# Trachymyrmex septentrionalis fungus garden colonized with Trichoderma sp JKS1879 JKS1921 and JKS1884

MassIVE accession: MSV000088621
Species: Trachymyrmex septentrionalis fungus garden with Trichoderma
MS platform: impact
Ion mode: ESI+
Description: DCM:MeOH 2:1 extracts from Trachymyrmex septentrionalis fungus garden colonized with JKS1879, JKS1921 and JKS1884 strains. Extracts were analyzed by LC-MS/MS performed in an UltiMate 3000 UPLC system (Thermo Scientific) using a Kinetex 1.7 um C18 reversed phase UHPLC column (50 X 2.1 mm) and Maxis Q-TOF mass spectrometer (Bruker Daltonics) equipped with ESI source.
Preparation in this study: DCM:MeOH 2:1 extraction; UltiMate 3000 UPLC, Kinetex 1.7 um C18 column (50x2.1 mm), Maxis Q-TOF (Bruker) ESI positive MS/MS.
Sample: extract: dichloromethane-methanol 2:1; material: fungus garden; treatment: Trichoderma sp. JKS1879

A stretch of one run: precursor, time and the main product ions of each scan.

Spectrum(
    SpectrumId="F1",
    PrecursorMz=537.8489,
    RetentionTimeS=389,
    msms=[(118.1274, 43), (198.1858, 62), (212.1640, 43), (226.1818, 91), (227.1838, 22), (269.1846, 43), (283.2022, 100), (299.1795, 15), (354.2732, 25), (382.2669, 28)]
)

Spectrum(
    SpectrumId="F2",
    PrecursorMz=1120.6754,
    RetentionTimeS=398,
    msms=[(355.1965, 44), (440.2487, 97), (441.2524, 23), (568.3095, 16), (653.3608, 74), (654.3632, 24), (738.4135, 100), (739.4166, 40), (851.4995, 26), (922.5375, 27)]
)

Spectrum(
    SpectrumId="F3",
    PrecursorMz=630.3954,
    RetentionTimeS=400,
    msms=[(197.1302, 25), (199.1088, 48), (242.1509, 15), (270.1446, 92), (282.1807, 63), (285.1554, 16), (355.1968, 100), (356.2003, 19), (395.2638, 17), (440.2494, 39)]
)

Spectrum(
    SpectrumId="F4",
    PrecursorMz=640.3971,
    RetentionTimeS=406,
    msms=[(197.1295, 21), (199.1089, 52), (270.1437, 100), (282.1797, 64), (296.1949, 20), (299.1709, 24), (355.1956, 85), (356.2006, 24), (395.2636, 17), (440.2476, 34)]
)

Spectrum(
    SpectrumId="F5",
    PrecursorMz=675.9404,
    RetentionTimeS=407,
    msms=[(198.1858, 22), (226.1808, 54), (269.1859, 22), (283.2010, 100), (299.1704, 33), (354.2742, 28), (368.2538, 29), (382.2686, 78), (467.3212, 53), (469.2771, 21)]
)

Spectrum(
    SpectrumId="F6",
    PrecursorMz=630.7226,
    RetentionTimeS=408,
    msms=[(197.1297, 27), (199.1089, 56), (270.1446, 95), (282.1810, 72), (299.1709, 27), (355.1969, 100), (356.1993, 20), (384.2228, 18), (395.2639, 21), (440.2495, 39)]
)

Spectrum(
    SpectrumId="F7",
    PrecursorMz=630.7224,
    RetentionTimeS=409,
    msms=[(197.1302, 29), (199.1090, 59), (270.1449, 100), (282.1808, 74), (299.1709, 29), (355.1970, 86), (356.2008, 17), (384.2236, 19), (395.2648, 20), (440.2490, 34)]
)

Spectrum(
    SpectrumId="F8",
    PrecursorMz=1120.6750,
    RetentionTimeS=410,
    msms=[(355.1973, 70), (440.2483, 100), (441.2559, 22), (568.3130, 25), (653.3629, 71), (654.3618, 21), (738.4163, 86), (739.4195, 43), (851.5027, 17), (922.5368, 18)]
)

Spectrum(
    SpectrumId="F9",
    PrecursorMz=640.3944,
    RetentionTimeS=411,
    msms=[(197.1296, 35), (199.1093, 77), (270.1445, 48), (282.1816, 100), (284.1613, 87), (299.1708, 49), (355.1951, 54), (369.2122, 74), (384.2222, 36), (454.2656, 36)]
)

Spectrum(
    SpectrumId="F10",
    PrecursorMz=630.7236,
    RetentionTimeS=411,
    msms=[(169.1347, 22), (197.1300, 38), (199.1083, 77), (242.1511, 24), (270.1459, 100), (282.1804, 87), (299.1720, 33), (355.1963, 88), (356.1994, 21), (440.2509, 34)]
)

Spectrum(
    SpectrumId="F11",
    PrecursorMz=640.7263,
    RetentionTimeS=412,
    msms=[(197.1303, 37), (199.1090, 50), (270.1453, 57), (282.1803, 100), (283.1849, 17), (284.1603, 30), (299.1690, 28), (355.1967, 51), (369.2108, 31), (395.2628, 33)]
)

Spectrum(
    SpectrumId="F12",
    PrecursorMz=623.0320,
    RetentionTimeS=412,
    msms=[(393.9706, 19), (413.9782, 12), (415.9712, 12), (455.9861, 19), (475.9913, 20), (477.9884, 42), (540.0062, 100), (541.0096, 12), (558.0168, 34), (623.0325, 100)]
)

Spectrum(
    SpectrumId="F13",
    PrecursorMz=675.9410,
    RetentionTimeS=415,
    msms=[(212.1655, 36), (283.2017, 100), (284.2059, 18), (299.1706, 23), (354.2737, 15), (382.2691, 78), (383.2721, 19), (467.3225, 45), (468.3258, 14), (469.2757, 17)]
)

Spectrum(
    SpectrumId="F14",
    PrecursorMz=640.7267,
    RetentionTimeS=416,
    msms=[(197.1294, 34), (199.1092, 50), (242.1502, 16), (270.1443, 97), (282.1815, 100), (299.1694, 21), (355.1976, 85), (356.2003, 20), (395.2640, 16), (440.2503, 36)]
)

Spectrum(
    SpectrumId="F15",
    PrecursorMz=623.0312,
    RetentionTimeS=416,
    msms=[(331.9533, 14), (393.9700, 21), (413.9760, 14), (415.9713, 13), (455.9874, 19), (475.9927, 21), (477.9881, 42), (540.0056, 96), (558.0173, 36), (623.0314, 100)]
)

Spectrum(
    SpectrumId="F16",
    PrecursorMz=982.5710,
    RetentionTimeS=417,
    msms=[(355.1978, 73), (440.2525, 100), (653.3699, 47), (738.4119, 51), (752.4335, 42), (768.5018, 46), (769.4893, 74), (791.4676, 75), (792.4644, 60), (982.5713, 96)]
)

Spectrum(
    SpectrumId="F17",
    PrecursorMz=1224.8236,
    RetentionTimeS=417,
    msms=[(453.3054, 57), (567.3487, 32), (666.4174, 56), (667.4211, 21), (751.4707, 100), (752.4739, 46), (808.4926, 45), (809.4965, 20), (921.5770, 76), (922.5807, 42)]
)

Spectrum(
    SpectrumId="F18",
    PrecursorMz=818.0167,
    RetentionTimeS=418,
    msms=[(269.1868, 26), (368.2542, 76), (453.3057, 100), (454.3109, 23), (469.2771, 31), (567.3514, 36), (586.3920, 25), (597.3340, 25), (666.4176, 34), (751.4734, 41)]
)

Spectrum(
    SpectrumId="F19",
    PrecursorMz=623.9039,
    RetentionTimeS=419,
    msms=[(212.1650, 8), (269.1850, 10), (340.2573, 4), (368.2520, 9), (453.3044, 4), (521.8337, 15), (522.3345, 9), (522.8374, 3), (540.0038, 5), (622.0272, 100)]
)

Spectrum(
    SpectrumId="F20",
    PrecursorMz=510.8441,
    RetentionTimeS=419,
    msms=[(184.1698, 42), (212.1647, 94), (213.2006, 29), (269.1844, 100), (270.2180, 73), (299.1741, 24), (340.2586, 27), (355.2686, 25), (368.2549, 31), (508.5833, 57)]
)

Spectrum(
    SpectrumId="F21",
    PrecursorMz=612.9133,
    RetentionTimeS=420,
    msms=[(184.1711, 20), (212.1653, 58), (269.1861, 100), (270.2167, 23), (299.1714, 26), (340.2582, 36), (356.1931, 24), (368.2527, 84), (453.3058, 39), (568.3806, 44)]
)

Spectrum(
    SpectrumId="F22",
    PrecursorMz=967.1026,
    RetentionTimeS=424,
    msms=[(355.1948, 36), (440.2471, 25), (681.3964, 17), (738.4160, 20), (766.4454, 29), (768.4949, 100), (769.4979, 49), (790.4745, 20), (791.4642, 65), (792.4681, 28)]
)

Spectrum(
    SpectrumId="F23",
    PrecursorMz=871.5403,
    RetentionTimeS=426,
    msms=[(313.1608, 7), (395.2390, 19), (499.2844, 22), (500.2872, 6), (581.3665, 18), (582.3687, 5), (685.4161, 9), (686.4144, 4), (767.4894, 5), (871.5408, 100)]
)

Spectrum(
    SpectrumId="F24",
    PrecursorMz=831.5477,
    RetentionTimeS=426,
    msms=[(109.1064, 58), (127.1154, 100), (128.1192, 12), (133.1038, 36), (151.1149, 71), (169.1240, 75), (184.0755, 13), (187.1338, 64), (827.5199, 13), (828.5141, 17)]
)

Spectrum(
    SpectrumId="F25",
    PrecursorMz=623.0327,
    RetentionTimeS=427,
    msms=[(212.1660, 20), (269.1866, 29), (393.9705, 20), (415.9694, 13), (455.9873, 17), (475.9916, 22), (477.9886, 36), (540.0066, 89), (558.0165, 35), (623.0322, 100)]
)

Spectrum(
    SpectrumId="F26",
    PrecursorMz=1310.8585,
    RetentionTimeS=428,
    msms=[(453.3060, 52), (567.3490, 31), (666.4186, 55), (667.4212, 22), (751.4722, 100), (752.4747, 40), (808.4938, 44), (809.4954, 18), (921.5785, 66), (922.5813, 35)]
)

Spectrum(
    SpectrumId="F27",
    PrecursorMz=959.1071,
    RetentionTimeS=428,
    msms=[(282.1814, 24), (355.1964, 39), (440.2489, 33), (653.3621, 24), (738.4157, 42), (768.4995, 87), (769.4893, 100), (770.4889, 43), (783.4993, 90), (784.5024, 42)]
)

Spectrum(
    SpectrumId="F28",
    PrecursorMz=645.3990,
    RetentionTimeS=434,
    msms=[(199.1081, 79), (226.1807, 44), (242.1530, 36), (270.1440, 100), (282.1809, 74), (283.1985, 52), (327.2010, 31), (355.1966, 85), (382.2725, 39), (642.4054, 30)]
)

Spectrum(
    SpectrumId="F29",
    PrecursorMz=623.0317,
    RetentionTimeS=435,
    msms=[(212.1653, 23), (283.2004, 24), (393.9700, 20), (455.9867, 22), (475.9922, 22), (477.9880, 41), (540.0049, 100), (541.0058, 14), (558.0157, 32), (623.0305, 96)]
)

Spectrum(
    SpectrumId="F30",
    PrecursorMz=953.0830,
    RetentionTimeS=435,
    msms=[(282.1813, 14), (355.1948, 24), (395.2639, 13), (440.2484, 44), (653.3624, 33), (738.4161, 46), (739.4176, 18), (768.4992, 29), (769.4847, 100), (770.4848, 41)]
)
